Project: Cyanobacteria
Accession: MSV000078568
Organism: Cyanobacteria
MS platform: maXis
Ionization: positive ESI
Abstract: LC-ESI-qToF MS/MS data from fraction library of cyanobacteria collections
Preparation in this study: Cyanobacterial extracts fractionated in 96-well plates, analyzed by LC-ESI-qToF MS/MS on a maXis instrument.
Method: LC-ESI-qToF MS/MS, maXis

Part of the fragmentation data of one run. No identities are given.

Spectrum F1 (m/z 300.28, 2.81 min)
m/z | Intensity
87.22 | 0.10
109.02 | 0.08
123.08 | 0.11
132.95 | 0.11
141.98 | 0.08
171.13 | 0.09
177.03 | 0.10
183.13 | 0.08
191.06 | 0.08
196.05 | 0.09
197.17 | 0.10
220.10 | 0.12
221.12 | 0.11
223.10 | 0.11
226.58 | 0.10
238.08 | 0.11
238.12 | 0.09
277.05 | 0.14
298.18 | 0.14
298.31 | 0.09
300.28 | 1.00
300.61 | 0.10

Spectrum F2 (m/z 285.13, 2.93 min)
m/z | Intensity
77.85 | 0.03
101.00 | 0.03
126.98 | 0.03
161.58 | 0.03
168.71 | 0.03
177.12 | 0.03
188.07 | 0.03
191.14 | 0.03
205.13 | 0.06
207.10 | 0.07
209.11 | 0.05
223.10 | 0.03
223.13 | 0.04
234.07 | 0.03
235.51 | 0.03
236.14 | 0.03
244.19 | 0.03
265.04 | 0.04
267.15 | 0.03
276.09 | 0.03
283.15 | 0.36
285.13 | 1.00

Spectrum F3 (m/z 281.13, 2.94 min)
m/z | Intensity
78.02 | 0.06
88.27 | 0.06
155.11 | 0.06
159.00 | 0.06
162.06 | 0.06
178.10 | 0.06
204.05 | 0.06
205.13 | 0.09
231.57 | 0.06
233.62 | 0.06
235.09 | 0.07
240.15 | 0.07
241.07 | 0.06
242.82 | 0.07
260.11 | 0.06
263.12 | 0.09
265.05 | 0.09
271.52 | 0.06
276.01 | 0.06
279.12 | 0.30
281.14 | 1.00
281.19 | 0.07

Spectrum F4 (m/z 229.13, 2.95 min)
m/z | Intensity
91.05 | 0.07
100.26 | 0.04
129.08 | 0.04
143.08 | 0.04
151.64 | 0.04
153.06 | 0.04
158.09 | 0.07
159.09 | 0.04
172.09 | 0.17
174.09 | 0.04
174.12 | 0.04
177.07 | 0.04
180.06 | 0.04
185.57 | 0.04
186.08 | 0.10
187.09 | 0.05
200.58 | 0.04
214.04 | 0.04
219.55 | 0.04
227.13 | 0.05
229.10 | 0.07
229.13 | 1.00

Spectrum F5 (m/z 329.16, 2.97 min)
m/z | Intensity
53.33 | 0.09
147.12 | 0.09
149.13 | 0.08
163.01 | 0.08
175.09 | 0.11
186.09 | 0.10
211.09 | 0.10
213.07 | 0.12
217.55 | 0.09
223.09 | 0.17
228.10 | 0.09
246.54 | 0.08
248.14 | 0.16
255.12 | 0.19
256.99 | 0.09
277.16 | 0.09
296.97 | 0.09
308.03 | 0.09
311.16 | 0.13
327.14 | 0.96
327.21 | 0.11
329.16 | 1.00

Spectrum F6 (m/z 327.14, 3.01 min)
m/z | Intensity
141.86 | 0.07
179.47 | 0.08
183.03 | 0.08
199.09 | 0.09
213.07 | 0.13
223.10 | 0.17
228.19 | 0.08
239.16 | 0.06
241.13 | 0.07
244.04 | 0.07
247.13 | 0.13
258.21 | 0.07
261.18 | 0.07
267.27 | 0.07
269.04 | 0.08
271.08 | 0.07
286.11 | 0.07
289.18 | 0.16
303.58 | 0.08
325.18 | 0.12
327.09 | 0.08
327.14 | 1.00

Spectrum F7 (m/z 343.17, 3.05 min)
m/z | Intensity
54.02 | 0.03
135.05 | 0.05
149.06 | 0.03
155.08 | 0.03
155.12 | 0.03
171.49 | 0.03
173.08 | 0.03
175.77 | 0.03
176.08 | 0.03
188.08 | 0.03
216.98 | 0.03
223.14 | 0.03
231.14 | 0.05
240.23 | 0.04
240.70 | 0.03
253.13 | 0.03
263.13 | 0.04
292.91 | 0.03
325.18 | 0.04
329.56 | 0.03
341.17 | 0.03
343.17 | 1.00

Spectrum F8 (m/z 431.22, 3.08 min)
m/z | Intensity
58.88 | 0.08
110.06 | 0.08
152.44 | 0.08
160.98 | 0.08
201.11 | 0.10
209.15 | 0.08
213.08 | 0.09
218.11 | 0.10
227.14 | 0.09
237.11 | 0.08
241.14 | 0.08
247.11 | 0.08
282.09 | 0.08
297.08 | 0.09
315.14 | 0.19
315.93 | 0.08
332.16 | 0.09
335.15 | 0.08
405.19 | 0.09
413.27 | 0.09
424.45 | 0.09
431.23 | 1.00

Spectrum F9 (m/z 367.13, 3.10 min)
m/z | Intensity
80.84 | 0.05
123.01 | 0.05
147.96 | 0.06
164.00 | 0.05
197.11 | 0.05
250.75 | 0.05
253.15 | 0.05
271.16 | 0.05
283.07 | 0.06
291.20 | 0.06
293.09 | 0.05
295.84 | 0.06
302.48 | 0.05
307.07 | 0.05
311.15 | 0.05
327.11 | 0.06
349.25 | 0.06
350.19 | 0.05
365.15 | 0.08
365.20 | 0.07
367.14 | 1.00
367.21 | 0.08

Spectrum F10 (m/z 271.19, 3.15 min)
m/z | Intensity
95.73 | 0.07
102.88 | 0.07
128.76 | 0.08
132.09 | 0.07
137.10 | 0.06
142.08 | 0.07
147.88 | 0.07
153.09 | 0.07
158.11 | 0.07
165.09 | 0.07
171.11 | 0.07
199.76 | 0.07
216.08 | 0.07
225.15 | 0.06
235.20 | 0.07
241.03 | 0.07
252.09 | 0.06
252.63 | 0.07
253.14 | 0.08
269.24 | 0.07
271.13 | 0.13
271.19 | 1.00

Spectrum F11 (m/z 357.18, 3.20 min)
m/z | Intensity
90.10 | 0.04
123.08 | 0.04
145.06 | 0.04
190.14 | 0.03
191.14 | 0.03
197.12 | 0.05
241.10 | 0.04
263.09 | 0.04
273.18 | 0.03
278.67 | 0.03
283.99 | 0.04
296.12 | 0.03
307.66 | 0.03
311.20 | 0.04
319.12 | 0.05
336.64 | 0.03
337.14 | 0.05
345.70 | 0.04
355.19 | 0.05
355.26 | 0.04
357.15 | 0.06
357.19 | 1.00

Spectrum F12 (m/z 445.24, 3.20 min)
m/z | Intensity
93.49 | 0.08
148.05 | 0.09
167.07 | 0.08
174.96 | 0.08
186.14 | 0.10
196.33 | 0.08
210.05 | 0.09
210.11 | 0.08
240.16 | 0.10
251.07 | 0.09
252.16 | 0.09
264.15 | 0.12
265.14 | 0.14
271.09 | 0.09
329.15 | 0.12
337.11 | 0.10
364.15 | 0.10
365.20 | 0.12
373.45 | 0.10
395.15 | 0.10
443.21 | 0.10
445.24 | 1.00

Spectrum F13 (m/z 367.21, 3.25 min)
m/z | Intensity
137.06 | 0.06
163.11 | 0.05
205.08 | 0.09
207.10 | 1.00
208.10 | 0.13
248.17 | 0.06
261.15 | 0.25
263.16 | 0.09
287.13 | 0.05
291.20 | 0.05
301.14 | 0.05
317.60 | 0.05
319.15 | 0.11
320.16 | 0.09
331.19 | 0.05
333.20 | 0.15
334.20 | 0.05
347.17 | 0.06
349.17 | 0.06
365.19 | 0.29
367.14 | 0.10
367.21 | 0.84

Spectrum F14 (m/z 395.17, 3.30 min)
m/z | Intensity
75.40 | 0.09
80.57 | 0.09
98.94 | 0.10
101.01 | 0.11
146.83 | 0.10
147.08 | 0.11
165.00 | 0.10
187.12 | 0.10
189.92 | 0.10
199.07 | 0.09
207.10 | 0.52
267.11 | 0.10
290.13 | 0.09
306.18 | 0.09
319.14 | 0.10
321.17 | 0.16
331.20 | 0.11
339.58 | 0.10
347.16 | 0.10
348.19 | 0.10
393.22 | 0.13
395.16 | 1.00

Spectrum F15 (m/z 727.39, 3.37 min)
m/z | Intensity
195.07 | 0.26
199.07 | 0.26
209.05 | 0.14
211.06 | 0.80
227.06 | 0.13
229.07 | 1.00
230.08 | 0.16
247.09 | 0.46
249.09 | 0.17
289.10 | 0.23
297.14 | 0.14
307.12 | 0.19
325.13 | 0.19
331.16 | 0.13
347.15 | 0.14
363.15 | 0.15
365.16 | 0.36
367.21 | 0.16
383.18 | 0.43
386.20 | 0.14
389.20 | 0.13
727.39 | 0.57

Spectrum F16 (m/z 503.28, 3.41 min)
m/z | Intensity
140.06 | 0.09
197.11 | 0.10
216.13 | 0.07
241.10 | 0.08
245.11 | 0.12
255.09 | 0.09
255.16 | 0.10
257.13 | 0.08
282.57 | 0.08
299.18 | 0.08
308.17 | 0.07
324.22 | 0.09
329.16 | 0.08
330.16 | 0.08
331.16 | 0.08
353.24 | 0.09
410.79 | 0.07
437.08 | 0.08
468.30 | 0.08
503.19 | 0.08
503.28 | 1.00
503.34 | 0.15

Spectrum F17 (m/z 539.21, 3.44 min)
m/z | Intensity
81.23 | 0.07
147.04 | 0.06
181.06 | 0.07
185.05 | 0.07
193.14 | 0.07
199.09 | 0.06
206.08 | 0.07
211.06 | 0.13
229.07 | 0.07
236.17 | 0.07
247.09 | 0.14
269.12 | 0.08
273.04 | 0.06
280.06 | 0.08
298.14 | 0.12
347.14 | 0.07
411.20 | 0.07
461.19 | 0.08
537.25 | 0.08
538.97 | 0.08
539.12 | 0.07
539.21 | 1.00

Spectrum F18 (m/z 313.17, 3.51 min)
m/z | Intensity
121.10 | 0.10
140.96 | 0.12
143.88 | 0.07
147.55 | 0.07
161.07 | 0.07
175.15 | 0.07
189.13 | 0.09
196.05 | 0.08
199.03 | 0.07
234.14 | 0.08
237.11 | 0.13
255.12 | 0.07
257.19 | 0.12
262.24 | 0.08
263.12 | 0.08
267.20 | 0.08
275.20 | 0.28
276.20 | 0.08
277.21 | 0.08
293.21 | 0.27
311.20 | 0.08
313.18 | 1.00

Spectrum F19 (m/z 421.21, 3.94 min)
m/z | Intensity
113.02 | 0.15
116.75 | 0.13
135.12 | 0.10
149.10 | 0.10
157.05 | 0.12
177.11 | 0.09
181.06 | 0.10
182.30 | 0.09
201.08 | 0.23
202.09 | 0.09
219.08 | 0.12
233.05 | 0.10
247.09 | 0.21
248.09 | 0.09
254.40 | 0.09
288.89 | 0.09
300.03 | 0.09
321.87 | 0.10
345.16 | 0.10
362.28 | 0.11
372.90 | 0.12
421.21 | 1.00

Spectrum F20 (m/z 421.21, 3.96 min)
m/z | Intensity
104.24 | 0.06
127.04 | 0.06
157.05 | 0.16
163.11 | 0.06
175.06 | 0.11
193.08 | 0.06
201.08 | 0.20
218.12 | 0.06
219.09 | 0.15
220.10 | 0.06
245.10 | 0.07
247.08 | 0.09
251.12 | 0.07
294.04 | 0.07
335.17 | 0.06
343.13 | 0.10
359.24 | 0.07
374.88 | 0.06
381.03 | 0.06
388.17 | 0.07
419.17 | 0.06
421.21 | 1.00

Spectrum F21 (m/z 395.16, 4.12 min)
m/z | Intensity
96.34 | 0.09
109.42 | 0.09
127.76 | 0.09
152.94 | 0.08
203.11 | 0.11
217.13 | 0.09
223.09 | 0.12
255.10 | 0.08
277.96 | 0.10
307.95 | 0.09
309.13 | 0.16
315.19 | 0.10
321.10 | 0.08
327.21 | 0.10
329.18 | 0.09
343.17 | 0.09
355.14 | 0.12
375.02 | 0.12
385.96 | 0.09
392.28 | 0.08
395.17 | 1.00
395.24 | 0.18

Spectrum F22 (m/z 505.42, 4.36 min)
m/z | Intensity
90.40 | 0.08
107.09 | 0.08
145.10 | 0.10
147.12 | 0.07
152.35 | 0.07
156.99 | 0.08
229.08 | 0.08
254.28 | 0.08
261.23 | 0.08
278.22 | 0.08
284.96 | 0.09
299.24 | 0.07
317.23 | 0.08
346.32 | 0.07
347.14 | 0.08
376.95 | 0.08
380.43 | 0.12
387.19 | 0.10
410.66 | 0.11
465.70 | 0.07
488.29 | 0.07
505.42 | 1.00

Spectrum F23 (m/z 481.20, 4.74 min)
m/z | Intensity
195.06 | 0.09
217.07 | 0.05
229.07 | 0.12
281.10 | 0.08
290.09 | 0.06
307.16 | 0.08
309.12 | 0.06
315.14 | 0.05
325.17 | 0.11
343.18 | 0.08
349.64 | 0.05
367.14 | 0.05
369.18 | 0.08
385.14 | 0.05
392.15 | 0.06
396.17 | 0.07
411.16 | 0.07
428.19 | 0.08
453.68 | 0.07
479.27 | 0.10
481.20 | 1.00
481.27 | 0.16

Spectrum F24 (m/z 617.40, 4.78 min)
m/z | Intensity
103.99 | 0.05
188.08 | 0.04
195.10 | 0.03
206.13 | 0.05
207.10 | 0.11
208.10 | 0.04
217.08 | 0.05
219.09 | 0.03
229.08 | 0.10
246.16 | 0.12
247.16 | 0.06
278.15 | 0.04
287.16 | 0.08
309.20 | 0.21
310.20 | 0.06
313.17 | 0.11
314.18 | 0.03
315.19 | 0.08
331.18 | 1.00
332.19 | 0.22
333.20 | 0.58
334.21 | 0.09

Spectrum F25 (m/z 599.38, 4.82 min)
m/z | Intensity
129.82 | 0.04
149.09 | 0.11
150.10 | 0.06
160.60 | 0.03
166.09 | 0.06
167.11 | 0.04
207.10 | 0.42
208.10 | 0.21
209.10 | 0.04
213.10 | 0.05
229.08 | 0.04
291.19 | 0.26
292.20 | 0.09
309.20 | 0.84
310.21 | 1.00
311.21 | 0.12
311.99 | 0.03
312.22 | 0.04
313.17 | 0.22
331.18 | 0.06
333.20 | 0.04
504.25 | 0.04

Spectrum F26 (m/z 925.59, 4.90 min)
m/z | Intensity
211.11 | 0.35
229.13 | 0.88
307.23 | 0.59
308.23 | 0.26
313.25 | 0.46
325.24 | 0.69
326.25 | 0.30
331.23 | 0.63
331.26 | 0.80
343.26 | 0.30
349.25 | 0.61
355.27 | 0.36
357.22 | 0.84
367.26 | 0.37
423.29 | 0.38
611.51 | 0.27
639.52 | 1.00
640.53 | 0.45
641.54 | 0.29
643.51 | 0.52
922.22 | 0.46
923.22 | 0.33

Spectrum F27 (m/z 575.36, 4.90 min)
m/z | Intensity
113.13 | 0.06
135.46 | 0.06
195.13 | 0.07
207.14 | 0.12
211.11 | 0.09
229.12 | 0.07
229.14 | 0.09
235.22 | 0.07
244.10 | 0.06
257.25 | 0.06
263.23 | 0.07
267.18 | 0.06
269.27 | 0.06
275.26 | 0.07
289.22 | 0.34
291.26 | 1.00
292.26 | 0.17
293.28 | 0.09
308.21 | 0.09
309.27 | 0.30
310.28 | 0.09
543.29 | 0.07

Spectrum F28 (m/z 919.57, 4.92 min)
m/z | Intensity
211.06 | 1.00
229.08 | 0.68
241.07 | 0.37
247.08 | 0.38
251.09 | 0.40
291.12 | 0.41
307.16 | 0.55
325.17 | 0.70
326.17 | 0.38
331.16 | 0.62
332.16 | 0.38
343.18 | 0.88
347.16 | 0.40
349.17 | 0.92
383.17 | 0.47
423.21 | 0.50
479.26 | 0.61
523.24 | 0.33
611.39 | 0.49
633.36 | 0.55
635.37 | 0.55
637.34 | 0.63

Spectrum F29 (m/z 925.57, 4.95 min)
m/z | Intensity
211.06 | 0.34
229.08 | 0.22
247.08 | 0.29
251.09 | 0.27
269.10 | 0.20
285.10 | 0.17
325.17 | 0.16
332.16 | 0.17
343.17 | 0.23
349.17 | 0.19
353.16 | 0.16
357.15 | 0.21
358.15 | 0.18
423.20 | 0.30
619.34 | 0.16
639.37 | 0.17
642.41 | 0.16
643.36 | 0.20
644.36 | 0.17
922.01 | 1.00
923.01 | 0.55
924.02 | 0.28

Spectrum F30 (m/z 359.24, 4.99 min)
m/z | Intensity
118.00 | 0.04
150.00 | 0.04
156.11 | 0.04
158.96 | 0.04
168.10 | 0.04
199.06 | 0.04
201.09 | 0.04
225.11 | 0.04
229.08 | 0.05
233.09 | 0.04
233.17 | 0.04
250.20 | 0.04
275.05 | 0.04
296.23 | 0.04
296.29 | 0.04
309.18 | 0.04
315.19 | 0.04
325.16 | 0.04
327.17 | 0.04
351.50 | 0.04
357.15 | 0.12
359.24 | 1.00

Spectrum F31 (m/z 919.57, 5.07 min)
m/z | Intensity
134.00 | 0.34
159.55 | 0.38
163.40 | 0.33
183.03 | 0.73
189.04 | 0.34
201.04 | 0.41
223.07 | 0.36
229.07 | 0.49
269.11 | 0.49
308.17 | 0.36
325.17 | 0.97
331.07 | 0.46
343.18 | 0.60
347.15 | 0.54
362.21 | 0.36
367.18 | 0.39
369.16 | 0.56
473.22 | 0.43
633.36 | 1.00
634.36 | 0.43
639.38 | 0.40
789.99 | 0.50

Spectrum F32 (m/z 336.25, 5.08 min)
m/z | Intensity
121.10 | 0.10
124.03 | 0.13
142.30 | 0.09
163.04 | 0.10
165.03 | 0.10
165.11 | 0.33
174.10 | 0.10
177.12 | 0.15
179.07 | 0.33
183.03 | 0.10
194.11 | 0.19
201.04 | 0.10
234.15 | 0.16
261.04 | 0.12
277.21 | 0.09
290.60 | 0.10
291.19 | 0.20
293.24 | 0.10
307.15 | 0.19
318.24 | 0.21
334.21 | 0.16
336.25 | 1.00

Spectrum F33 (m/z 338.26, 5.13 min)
m/z | Intensity
101.98 | 0.05
147.12 | 0.04
159.10 | 0.04
160.36 | 0.04
175.97 | 0.04
177.12 | 0.09
179.07 | 0.34
180.07 | 0.10
181.12 | 0.04
183.03 | 0.06
201.04 | 0.09
207.10 | 0.07
260.32 | 0.05
261.14 | 0.05
273.24 | 0.04
291.19 | 0.19
292.20 | 0.09
292.48 | 0.04
307.16 | 0.07
309.20 | 0.07
336.25 | 0.11
338.27 | 1.00

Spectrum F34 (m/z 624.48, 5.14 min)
m/z | Intensity
53.74 | 0.06
68.03 | 0.06
177.12 | 0.05
179.07 | 0.10
206.12 | 0.08
273.06 | 0.05
291.20 | 0.09
293.20 | 0.05
309.20 | 0.12
310.21 | 0.06
313.18 | 0.08
318.26 | 0.06
324.40 | 0.05
334.21 | 0.09
336.25 | 0.10
338.27 | 1.00
339.21 | 0.15
339.27 | 0.21
340.22 | 0.06
341.21 | 0.08
451.26 | 0.05
624.33 | 0.05

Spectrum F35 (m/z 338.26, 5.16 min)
m/z | Intensity
103.07 | 0.09
134.49 | 0.10
135.05 | 0.09
165.02 | 0.09
171.07 | 0.10
179.07 | 1.00
179.14 | 0.11
181.05 | 0.11
183.03 | 0.26
194.11 | 0.10
197.05 | 0.11
206.12 | 0.42
214.60 | 0.10
221.05 | 0.10
250.42 | 0.10
291.19 | 0.15
295.19 | 0.10
318.24 | 0.10
325.16 | 0.10
327.18 | 0.10
336.25 | 0.29
338.27 | 0.77

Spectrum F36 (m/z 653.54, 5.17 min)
m/z | Intensity
121.11 | 0.10
150.05 | 0.10
156.09 | 0.09
177.12 | 0.10
179.07 | 0.09
195.10 | 0.16
204.74 | 0.09
206.11 | 0.10
291.20 | 0.09
307.16 | 0.10
320.11 | 0.09
335.21 | 0.09
336.25 | 0.33
337.25 | 0.23
338.26 | 1.00
339.27 | 0.20
340.27 | 0.16
353.19 | 0.09
364.92 | 0.11
371.16 | 0.19
512.28 | 0.11
518.96 | 0.09

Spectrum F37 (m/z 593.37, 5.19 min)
m/z | Intensity
167.07 | 0.04
177.12 | 0.05
179.07 | 0.11
207.10 | 0.17
207.63 | 0.04
219.99 | 0.04
225.96 | 0.04
269.20 | 0.04
293.21 | 0.04
306.63 | 0.04
307.16 | 0.08
307.22 | 0.20
308.22 | 0.05
309.20 | 1.00
310.21 | 0.15
311.21 | 0.05
325.17 | 0.07
326.17 | 0.04
463.95 | 0.04
575.35 | 0.05
590.34 | 0.04
593.36 | 0.04

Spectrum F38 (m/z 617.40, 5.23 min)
m/z | Intensity
66.49 | 0.10
81.96 | 0.11
158.06 | 0.10
189.05 | 0.15
201.05 | 0.46
203.05 | 0.11
205.03 | 0.10
268.06 | 0.11
287.17 | 0.13
313.17 | 0.31
316.20 | 0.13
317.18 | 0.12
328.04 | 0.10
329.16 | 0.12
329.21 | 0.12
331.18 | 1.00
332.19 | 0.17
333.20 | 0.32
335.18 | 0.18
343.18 | 0.19
353.21 | 0.13
425.27 | 0.15

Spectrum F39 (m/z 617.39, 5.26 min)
m/z | Intensity
56.60 | 0.06
128.59 | 0.06
131.01 | 0.06
171.04 | 0.09
201.05 | 0.70
202.05 | 0.10
307.16 | 0.08
310.21 | 0.11
311.15 | 0.09
313.17 | 0.13
314.18 | 0.11
317.18 | 0.10
319.23 | 0.09
329.20 | 0.07
331.18 | 1.00
332.19 | 0.30
333.15 | 0.09
333.20 | 0.16
335.18 | 0.08
335.22 | 0.21
353.20 | 0.10
415.25 | 0.06

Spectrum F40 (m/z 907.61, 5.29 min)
m/z | Intensity
201.05 | 0.58
202.05 | 0.17
229.07 | 0.14
307.16 | 0.21
313.17 | 0.33
316.11 | 0.13
317.18 | 0.21
318.19 | 0.13
325.17 | 0.23
331.19 | 1.00
332.19 | 0.55
335.19 | 0.40
339.18 | 0.14
343.18 | 0.16
369.19 | 0.12
603.39 | 0.16
617.40 | 0.39
618.40 | 0.49
619.39 | 0.28
621.39 | 0.28
621.40 | 0.23
622.41 | 0.17

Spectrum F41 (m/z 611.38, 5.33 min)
m/z | Intensity
165.02 | 0.10
179.07 | 0.11
183.03 | 0.82
195.03 | 0.10
201.04 | 0.59
219.05 | 0.14
220.05 | 0.09
307.16 | 0.82
308.16 | 0.20
309.20 | 0.26
310.21 | 0.11
317.21 | 0.10
319.22 | 0.11
323.22 | 0.36
325.17 | 1.00
326.17 | 0.38
327.11 | 0.09
343.18 | 0.42
344.18 | 0.21
433.23 | 0.09
451.24 | 0.41
575.36 | 0.15

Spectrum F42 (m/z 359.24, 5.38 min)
m/z | Intensity
138.88 | 0.10
145.02 | 0.09
149.12 | 0.08
165.02 | 0.09
175.06 | 0.10
182.97 | 0.11
183.04 | 0.16
185.06 | 0.11
194.09 | 0.09
200.07 | 0.09
201.04 | 0.09
207.05 | 0.10
220.12 | 0.09
231.92 | 0.08
235.17 | 0.09
259.09 | 0.08
276.22 | 0.09
323.18 | 0.12
339.19 | 0.16
357.20 | 0.15
358.99 | 0.10
359.24 | 1.00

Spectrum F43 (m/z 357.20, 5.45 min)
m/z | Intensity
141.05 | 0.18
159.12 | 0.18
188.08 | 0.24
195.07 | 0.17
196.10 | 0.23
229.08 | 0.28
244.04 | 0.17
257.15 | 0.18
258.20 | 0.22
277.22 | 0.28
299.16 | 0.18
311.16 | 0.79
323.81 | 0.19
332.70 | 0.18
339.19 | 1.00
340.20 | 0.42
353.20 | 0.17
355.14 | 0.24
355.18 | 0.30
355.27 | 0.23
357.15 | 0.27
357.20 | 0.71

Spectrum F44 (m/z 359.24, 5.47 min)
m/z | Intensity
55.18 | 0.09
103.99 | 0.07
137.06 | 0.07
160.46 | 0.06
174.14 | 0.08
185.11 | 0.07
188.08 | 0.11
204.85 | 0.07
205.09 | 0.06
229.08 | 0.13
241.48 | 0.06
247.08 | 0.07
279.24 | 0.06
285.15 | 0.07
299.17 | 0.07
317.10 | 0.08
321.17 | 0.10
323.12 | 0.09
339.19 | 0.36
340.19 | 0.14
357.20 | 0.06
359.24 | 1.00

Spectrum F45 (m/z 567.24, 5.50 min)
m/z | Intensity
73.73 | 0.04
123.05 | 0.04
135.00 | 0.04
157.10 | 0.04
195.06 | 0.07
217.12 | 0.05
221.09 | 0.04
281.10 | 0.08
309.13 | 0.06
310.15 | 0.05
315.01 | 0.05
325.13 | 0.04
332.16 | 0.05
344.25 | 0.04
347.72 | 0.04
395.16 | 0.09
403.20 | 0.04
439.13 | 0.04
456.04 | 0.05
481.20 | 0.05
487.08 | 0.04
567.24 | 1.00

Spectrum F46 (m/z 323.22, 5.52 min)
m/z | Intensity
149.09 | 0.18
163.11 | 0.49
164.11 | 0.10
166.10 | 0.14
180.11 | 0.10
181.12 | 0.17
201.04 | 0.08
207.10 | 0.64
221.11 | 0.12
229.07 | 0.13
235.13 | 0.13
254.10 | 0.06
264.23 | 0.08
265.22 | 0.08
277.21 | 0.14
282.24 | 0.06
305.21 | 0.17
306.21 | 0.09
307.23 | 0.07
321.17 | 0.06
321.24 | 0.16
323.22 | 1.00

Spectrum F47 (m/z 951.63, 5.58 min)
m/z | Intensity
211.06 | 0.53
229.07 | 0.58
247.08 | 0.50
251.09 | 0.23
269.10 | 0.68
287.11 | 0.23
321.17 | 0.48
333.17 | 0.69
339.18 | 1.00
345.20 | 0.27
351.18 | 0.46
357.20 | 0.54
369.19 | 0.27
423.21 | 0.30
505.28 | 0.48
533.31 | 0.31
615.39 | 0.25
639.41 | 0.49
640.42 | 0.31
651.41 | 0.99
652.41 | 0.30
657.43 | 0.23

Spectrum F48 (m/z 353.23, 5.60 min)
m/z | Intensity
47.08 | 0.06
103.82 | 0.06
123.11 | 0.05
135.85 | 0.05
162.10 | 0.05
171.11 | 0.06
175.13 | 0.05
177.12 | 0.05
199.40 | 0.05
207.10 | 1.00
208.10 | 0.09
211.06 | 0.05
212.07 | 0.05
213.10 | 0.05
215.04 | 0.05
243.29 | 0.05
263.10 | 0.05
305.20 | 0.13
306.20 | 0.05
334.18 | 0.08
351.18 | 0.07
353.23 | 0.13

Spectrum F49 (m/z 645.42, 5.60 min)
m/z | Intensity
135.08 | 0.06
145.03 | 0.08
158.05 | 0.06
173.10 | 0.06
201.05 | 0.05
206.13 | 0.10
207.10 | 0.22
233.06 | 0.07
247.13 | 0.39
248.13 | 0.09
249.15 | 0.05
289.18 | 0.07
290.17 | 0.08
317.21 | 0.28
318.21 | 0.11
327.19 | 0.10
333.18 | 0.08
335.22 | 1.00
336.22 | 0.19
345.20 | 0.73
346.21 | 0.14
369.19 | 0.06

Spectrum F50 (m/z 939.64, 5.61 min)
m/z | Intensity
199.06 | 0.11
211.06 | 0.56
229.07 | 0.56
230.08 | 0.18
247.08 | 0.31
321.17 | 0.56
322.17 | 0.10
333.17 | 0.20
339.18 | 0.64
340.19 | 0.10
343.18 | 0.10
345.20 | 0.19
351.18 | 0.15
355.18 | 0.10
357.19 | 0.61
383.17 | 0.15
493.28 | 0.21
639.41 | 1.00
640.41 | 0.27
641.42 | 0.10
643.42 | 0.10
657.42 | 0.15

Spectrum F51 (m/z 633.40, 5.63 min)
m/z | Intensity
163.11 | 0.09
195.10 | 0.05
207.10 | 0.30
217.12 | 0.04
219.14 | 0.04
247.13 | 0.52
248.13 | 0.08
264.13 | 0.05
317.21 | 0.37
318.21 | 0.18
319.21 | 0.05
321.23 | 0.05
323.22 | 0.83
324.22 | 0.17
333.18 | 0.08
335.22 | 1.00
336.22 | 0.35
337.23 | 0.06
339.19 | 0.05
351.18 | 0.09
357.19 | 0.04
369.20 | 0.04

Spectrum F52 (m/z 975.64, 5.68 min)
m/z | Intensity
211.06 | 0.20
223.06 | 0.27
229.08 | 0.54
241.07 | 0.39
247.09 | 0.27
269.11 | 0.19
321.17 | 0.18
333.17 | 0.77
334.17 | 0.23
351.18 | 1.00
352.19 | 0.28
357.20 | 0.28
369.19 | 0.53
370.20 | 0.23
384.18 | 0.18
407.18 | 0.22
505.28 | 0.34
517.28 | 0.19
645.41 | 0.36
647.37 | 0.21
663.41 | 0.41
669.44 | 0.19

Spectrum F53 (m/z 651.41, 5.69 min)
m/z | Intensity
207.10 | 0.79
208.10 | 0.25
211.06 | 0.33
223.06 | 0.16
229.07 | 0.51
241.07 | 0.19
247.09 | 0.18
248.13 | 0.12
259.09 | 0.19
269.11 | 0.12
317.21 | 0.21
318.21 | 0.14
333.17 | 0.32
335.22 | 1.00
336.22 | 0.86
339.18 | 0.25
351.18 | 0.36
352.18 | 0.13
357.19 | 0.13
369.19 | 0.22
370.19 | 0.15
395.17 | 0.13

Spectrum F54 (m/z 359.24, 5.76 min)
m/z | Intensity
116.99 | 0.05
125.11 | 0.04
173.04 | 0.05
193.15 | 0.05
195.13 | 0.04
200.20 | 0.04
211.07 | 0.07
217.08 | 0.04
218.08 | 0.05
220.94 | 0.05
221.08 | 0.04
228.09 | 0.04
234.15 | 0.14
235.09 | 0.07
277.21 | 0.05
280.17 | 0.04
290.89 | 0.04
305.31 | 0.05
341.67 | 0.05
349.54 | 0.04
357.20 | 0.13
359.24 | 1.00

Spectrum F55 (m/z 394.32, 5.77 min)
m/z | Intensity
108.01 | 0.08
109.66 | 0.08
211.06 | 0.12
213.07 | 0.08
229.08 | 0.08
230.07 | 0.08
258.05 | 0.08
269.11 | 0.08
271.25 | 0.09
302.99 | 0.08
305.27 | 0.09
309.14 | 0.08
317.21 | 0.28
333.17 | 0.12
339.17 | 0.11
348.98 | 0.12
350.52 | 0.08
351.18 | 0.17
352.20 | 0.08
380.25 | 0.09
392.31 | 0.19
394.33 | 1.00

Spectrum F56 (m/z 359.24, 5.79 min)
m/z | Intensity
56.15 | 0.08
107.71 | 0.08
159.07 | 0.10
191.16 | 0.07
221.08 | 0.08
229.08 | 0.27
229.12 | 0.10
244.17 | 0.09
247.03 | 0.08
257.11 | 0.09
263.23 | 0.10
268.87 | 0.09
275.19 | 0.10
276.14 | 0.07
297.16 | 0.08
303.87 | 0.08
317.22 | 0.08
339.19 | 0.13
343.17 | 0.08
357.14 | 0.09
357.24 | 0.08
359.24 | 1.00

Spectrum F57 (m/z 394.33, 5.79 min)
m/z | Intensity
109.11 | 0.07
182.10 | 0.06
183.07 | 0.08
205.88 | 0.06
211.06 | 0.07
212.07 | 0.06
225.39 | 0.07
229.07 | 0.14
235.13 | 0.06
253.04 | 0.06
287.12 | 0.06
307.94 | 0.07
315.55 | 0.05
318.21 | 0.07
329.20 | 0.06
351.12 | 0.08
351.17 | 0.08
351.20 | 0.07
352.18 | 0.10
377.30 | 0.06
392.31 | 0.11
394.33 | 1.00

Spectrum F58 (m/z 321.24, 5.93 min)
m/z | Intensity
100.95 | 0.01
163.11 | 0.01
165.16 | 0.01
166.09 | 0.01
173.12 | 0.01
177.12 | 0.01
179.07 | 0.01
181.08 | 0.01
181.13 | 0.01
193.08 | 0.01
207.10 | 0.14
208.10 | 0.02
247.21 | 0.01
263.25 | 0.01
278.22 | 0.01
282.24 | 0.01
289.21 | 0.01
303.23 | 0.04
304.23 | 0.01
305.21 | 0.01
319.22 | 0.02
321.24 | 1.00

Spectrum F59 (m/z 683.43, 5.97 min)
m/z | Intensity
151.52 | 0.08
243.12 | 0.07
269.23 | 0.08
270.14 | 0.10
279.87 | 0.09
343.42 | 0.07
355.20 | 0.07
371.16 | 0.16
400.16 | 0.08
425.11 | 0.08
452.16 | 0.07
529.33 | 0.08
538.18 | 0.07
541.25 | 0.07
565.30 | 0.08
575.16 | 0.08
591.79 | 0.09
603.13 | 0.07
636.22 | 0.09
665.49 | 0.09
683.21 | 0.07
683.43 | 1.00

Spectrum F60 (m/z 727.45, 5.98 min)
m/z | Intensity
48.20 | 0.06
219.08 | 0.08
261.15 | 0.08
298.25 | 0.07
303.22 | 0.08
321.25 | 0.10
337.21 | 0.09
343.22 | 0.31
344.24 | 0.08
369.20 | 0.06
373.23 | 0.08
390.18 | 0.06
413.26 | 0.15
454.94 | 0.07
487.20 | 0.06
584.27 | 0.06
599.86 | 0.07
643.35 | 0.10
649.13 | 0.07
699.41 | 0.07
725.50 | 0.06
727.46 | 1.00

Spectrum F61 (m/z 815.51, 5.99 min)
m/z | Intensity
127.03 | 0.06
178.12 | 0.06
201.10 | 0.05
320.20 | 0.05
346.16 | 0.05
348.28 | 0.05
382.22 | 0.05
422.28 | 0.05
464.24 | 0.05
477.28 | 0.06
489.25 | 0.05
506.11 | 0.05
607.37 | 0.06
617.34 | 0.05
623.08 | 0.07
665.38 | 0.05
673.89 | 0.06
704.07 | 0.05
762.99 | 0.05
812.53 | 0.05
815.38 | 0.05
815.51 | 1.00

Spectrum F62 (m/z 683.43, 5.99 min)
m/z | Intensity
222.13 | 0.06
231.10 | 0.07
242.13 | 0.06
262.15 | 0.06
267.13 | 0.06
321.20 | 0.08
321.26 | 0.07
336.16 | 0.06
338.21 | 0.07
343.22 | 0.06
345.22 | 0.08
348.29 | 0.07
361.19 | 0.06
369.20 | 0.06
385.13 | 0.06
567.61 | 0.06
571.20 | 0.06
594.21 | 0.06
677.72 | 0.07
681.34 | 0.06
681.45 | 0.08
683.43 | 1.00

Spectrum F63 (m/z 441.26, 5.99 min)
m/z | Intensity
137.00 | 0.07
194.20 | 0.06
222.13 | 0.08
233.10 | 0.07
246.23 | 0.08
257.07 | 0.06
274.07 | 0.06
279.16 | 0.08
300.14 | 0.08
339.21 | 0.08
341.12 | 0.08
354.19 | 0.09
359.22 | 0.06
369.68 | 0.07
375.72 | 0.06
414.72 | 0.08
433.34 | 0.06
434.25 | 0.07
438.25 | 0.10
438.78 | 0.07
439.17 | 0.07
441.26 | 1.00
